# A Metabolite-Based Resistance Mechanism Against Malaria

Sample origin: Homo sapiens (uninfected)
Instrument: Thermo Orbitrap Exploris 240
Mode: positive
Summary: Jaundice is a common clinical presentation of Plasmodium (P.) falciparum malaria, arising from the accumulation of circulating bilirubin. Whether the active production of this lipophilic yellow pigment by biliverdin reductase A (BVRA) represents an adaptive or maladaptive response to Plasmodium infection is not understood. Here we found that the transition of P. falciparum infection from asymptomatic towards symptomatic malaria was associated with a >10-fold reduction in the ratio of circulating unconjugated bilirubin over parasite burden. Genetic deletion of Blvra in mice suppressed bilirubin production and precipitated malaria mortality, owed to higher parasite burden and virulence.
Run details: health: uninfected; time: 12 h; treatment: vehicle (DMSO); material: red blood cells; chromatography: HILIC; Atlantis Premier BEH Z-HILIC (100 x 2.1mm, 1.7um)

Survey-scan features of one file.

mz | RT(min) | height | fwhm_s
845.718 | 16.29 | 1.2e5 | 31
848.999 | 16.29 | 8.4e4 | 17
847.273 | 16.29 | 8.1e4 | 6
758.200 | 16.29 | 5.9e4 | 5
804.315 | 16.29 | 5.4e4 | 10
799.000 | 16.30 | 1.9e5 | 10
891.176 | 16.30 | 1.7e5 | 4
802.524 | 16.30 | 1.3e5 | 7
794.789 | 16.30 | 1.2e5 | 5
891.468 | 16.30 | 1.2e5 | 15
838.165 | 16.30 | 1.0e5 | 14
758.751 | 16.30 | 9.3e4 | 21
756.600 | 16.30 | 8.0e4 | 8
139.988 | 16.30 | 5.0e4 | 10
796.315 | 16.32 | 2.2e5 | 5
842.055 | 16.32 | 1.2e5 | 15
896.643 | 16.32 | 9.6e4 | 12
758.801 | 16.32 | 9.6e4 | 14
802.736 | 16.32 | 9.3e4 | 9
762.348 | 16.32 | 5.5e4 | 6
723.241 | 16.33 | 2.6e5 | 9
759.201 | 16.33 | 2.2e5 | 21
842.722 | 16.33 | 2.0e5 | 8
893.761 | 16.33 | 1.4e5 | 8
838.110 | 16.33 | 1.4e5 | 16
795.577 | 16.33 | 1.1e5 | 16
850.447 | 16.33 | 9.0e4 | 6
888.060 | 16.33 | 9.0e4 | 6
885.468 | 16.33 | 8.2e4 | 6
182.985 | 16.33 | 8.1e4 | 51
759.948 | 16.33 | 7.8e4 | 7
832.558 | 16.33 | 7.0e4 | 7
273.253 | 16.33 | 4.6e4 | 12
184.985 | 16.35 | 4.8e5 | 254
796.368 | 16.35 | 2.3e5 | 5
844.497 | 16.35 | 2.0e5 | 23
888.173 | 16.35 | 1.2e5 | 7
797.684 | 16.35 | 1.1e5 | 14
840.888 | 16.35 | 9.9e4 | 9
798.737 | 16.35 | 9.8e4 | 24
846.719 | 16.35 | 9.8e4 | 6
839.443 | 16.35 | 9.0e4 | 22
839.333 | 16.35 | 7.1e4 | 9
762.299 | 16.35 | 6.7e4 | 11
846.775 | 16.36 | 1.5e5 | 23
840.220 | 16.36 | 1.4e5 | 17
845.663 | 16.36 | 1.1e5 | 16
756.498 | 16.36 | 1.0e5 | 9
797.632 | 16.36 | 9.7e4 | 19
80.049 | 16.36 | 6.0e4 | 15
842.333 | 16.38 | 1.8e5 | 11
843.111 | 16.38 | 1.5e5 | 12
838.053 | 16.38 | 1.1e5 | 14
888.292 | 16.38 | 1.1e5 | 15
800.685 | 16.38 | 1.1e5 | 4
892.647 | 16.38 | 1.0e5 | 12
895.463 | 16.38 | 1.0e5 | 6
797.737 | 16.38 | 9.1e4 | 14
858.225 | 16.38 | 6.8e4 | 16
352.245 | 16.38 | 6.0e4 | 27
799.475 | 16.39 | 5.0e5 | 33
891.236 | 16.39 | 1.8e5 | 5
800.103 | 16.39 | 1.8e5 | 22
843.001 | 16.39 | 1.7e5 | 7
799.842 | 16.39 | 1.3e5 | 16
802.631 | 16.39 | 1.2e5 | 15
813.322 | 16.39 | 7.0e4 | 8
876.341 | 16.39 | 6.8e4 | 11
186.981 | 16.41 | 2.2e5 | 264
841.945 | 16.41 | 1.2e5 | 30
896.408 | 16.41 | 8.8e4 | 8
850.281 | 16.41 | 7.7e4 | 7
723.479 | 16.41 | 7.5e4 | 6
309.227 | 16.41 | 5.3e4 | 28
171.149 | 16.42 | 2.7e5 | 337
796.790 | 16.42 | 2.3e5 | 9
759.151 | 16.42 | 2.0e5 | 7
890.058 | 16.42 | 1.5e5 | 13
721.430 | 16.42 | 1.4e5 | 8
802.261 | 16.42 | 1.2e5 | 30
846.886 | 16.42 | 1.1e5 | 20
240.180 | 16.42 | 1.0e5 | 50
796.051 | 16.42 | 1.0e5 | 12
832.487 | 16.42 | 1.0e5 | 5
845.997 | 16.42 | 8.6e4 | 16
756.549 | 16.42 | 7.3e4 | 9
800.632 | 16.42 | 6.3e4 | 8
757.502 | 16.44 | 3.4e5 | 20
844.275 | 16.44 | 1.5e5 | 23
846.663 | 16.44 | 1.4e5 | 20
844.887 | 16.44 | 1.3e5 | 7
798.948 | 16.44 | 1.2e5 | 15
837.997 | 16.44 | 1.2e5 | 9
888.235 | 16.44 | 1.1e5 | 10
794.894 | 16.44 | 1.1e5 | 6
757.701 | 16.44 | 1.0e5 | 6
843.221 | 16.44 | 1.0e5 | 9
887.349 | 16.44 | 8.4e4 | 6
887.997 | 16.44 | 7.6e4 | 17
832.200 | 16.44 | 7.6e4 | 11
93.476 | 16.44 | 5.2e4 | 12
843.166 | 16.45 | 1.5e5 | 10
714.558 | 16.45 | 1.5e5 | 31
797.895 | 16.45 | 1.3e5 | 15
800.050 | 16.45 | 1.3e5 | 6
838.830 | 16.45 | 1.3e5 | 14
758.901 | 16.45 | 8.4e4 | 17
801.368 | 16.45 | 8.2e4 | 12
250.177 | 16.45 | 7.1e4 | 22
846.221 | 16.45 | 7.1e4 | 7
796.843 | 16.47 | 3.6e5 | 22
797.422 | 16.47 | 2.9e5 | 21
840.611 | 16.47 | 1.5e5 | 13
893.937 | 16.47 | 1.4e5 | 10
889.704 | 16.47 | 1.2e5 | 32
839.443 | 16.47 | 1.2e5 | 6
893.878 | 16.47 | 1.1e5 | 15
794.841 | 16.47 | 1.0e5 | 14
892.705 | 16.47 | 9.0e4 | 9
157.133 | 16.47 | 6.6e4 | 48
757.352 | 16.49 | 5.1e5 | 7
757.552 | 16.49 | 2.4e5 | 10
840.554 | 16.49 | 2.3e5 | 6
721.335 | 16.49 | 2.0e5 | 9
846.940 | 16.49 | 1.7e5 | 10
723.431 | 16.49 | 1.5e5 | 30
850.391 | 16.49 | 1.4e5 | 12
894.291 | 16.49 | 1.2e5 | 15
846.327 | 16.49 | 1.2e5 | 13
840.667 | 16.49 | 1.1e5 | 9
758.299 | 16.49 | 9.0e4 | 7
758.702 | 16.49 | 8.7e4 | 6
896.370 | 16.49 | 8.4e4 | 5
896.468 | 16.49 | 7.5e4 | 9
895.171 | 16.49 | 6.7e4 | 6
756.700 | 16.49 | 6.5e4 | 6
796.420 | 16.50 | 1.9e5 | 18
714.475 | 16.50 | 1.3e5 | 17
838.163 | 16.50 | 1.2e5 | 7
846.719 | 16.50 | 1.2e5 | 16
802.314 | 16.50 | 1.2e5 | 6
802.208 | 16.50 | 1.2e5 | 19
891.469 | 16.50 | 9.5e4 | 9
892.881 | 16.50 | 8.7e4 | 12
801.471 | 16.50 | 8.7e4 | 10
765.502 | 16.50 | 8.4e4 | 6
847.162 | 16.50 | 7.7e4 | 9
882.577 | 16.50 | 7.0e4 | 12
844.331 | 16.52 | 1.9e5 | 28
714.892 | 16.52 | 1.4e5 | 22
805.633 | 16.52 | 9.8e4 | 15
838.219 | 16.52 | 9.0e4 | 12
899.353 | 16.52 | 8.8e4 | 8
721.478 | 16.52 | 8.5e4 | 20
838.276 | 16.52 | 6.1e4 | 6
793.997 | 16.52 | 6.0e4 | 9
757.301 | 16.53 | 4.6e5 | 18
841.723 | 16.53 | 2.4e5 | 25
840.944 | 16.53 | 1.9e5 | 5
892.647 | 16.53 | 1.2e5 | 6
802.681 | 16.53 | 7.4e4 | 10
802.788 | 16.53 | 6.3e4 | 7
758.401 | 16.55 | 1.4e5 | 30
891.646 | 16.55 | 1.0e5 | 17
805.792 | 16.55 | 9.7e4 | 11
194.117 | 16.56 | 3.0e5 | 38
892.939 | 16.56 | 1.3e5 | 7
759.753 | 16.56 | 1.2e5 | 8
889.999 | 16.56 | 1.2e5 | 27
798.790 | 16.56 | 1.2e5 | 15
838.888 | 16.56 | 9.2e4 | 7
802.419 | 16.56 | 8.2e4 | 17
799.053 | 16.58 | 2.1e5 | 6
798.685 | 16.58 | 1.5e5 | 11
721.144 | 16.58 | 1.2e5 | 10
842.054 | 16.58 | 1.2e5 | 16
848.385 | 16.58 | 1.1e5 | 6
284.206 | 16.58 | 9.5e4 | 48
780.064 | 16.58 | 8.8e4 | 17
723.383 | 16.59 | 2.1e5 | 28
840.332 | 16.59 | 1.5e5 | 15
850.169 | 16.59 | 1.3e5 | 6
889.880 | 16.59 | 1.2e5 | 6
841.888 | 16.59 | 1.2e5 | 18
846.441 | 16.59 | 1.1e5 | 25
857.970 | 16.59 | 1.1e5 | 7
891.410 | 16.59 | 1.1e5 | 28
802.365 | 16.59 | 1.1e5 | 6
759.850 | 16.59 | 7.3e4 | 6
893.646 | 16.61 | 1.8e5 | 9
796.210 | 16.61 | 1.5e5 | 8
760.550 | 16.61 | 1.5e5 | 19
888.938 | 16.61 | 9.2e4 | 9
838.055 | 16.61 | 5.7e4 | 6
757.051 | 16.62 | 2.4e5 | 8
894.586 | 16.62 | 1.5e5 | 18
896.760 | 16.62 | 9.6e4 | 13
895.288 | 16.62 | 8.8e4 | 9
192.976 | 16.62 | 8.1e4 | 21
885.408 | 16.62 | 7.8e4 | 6
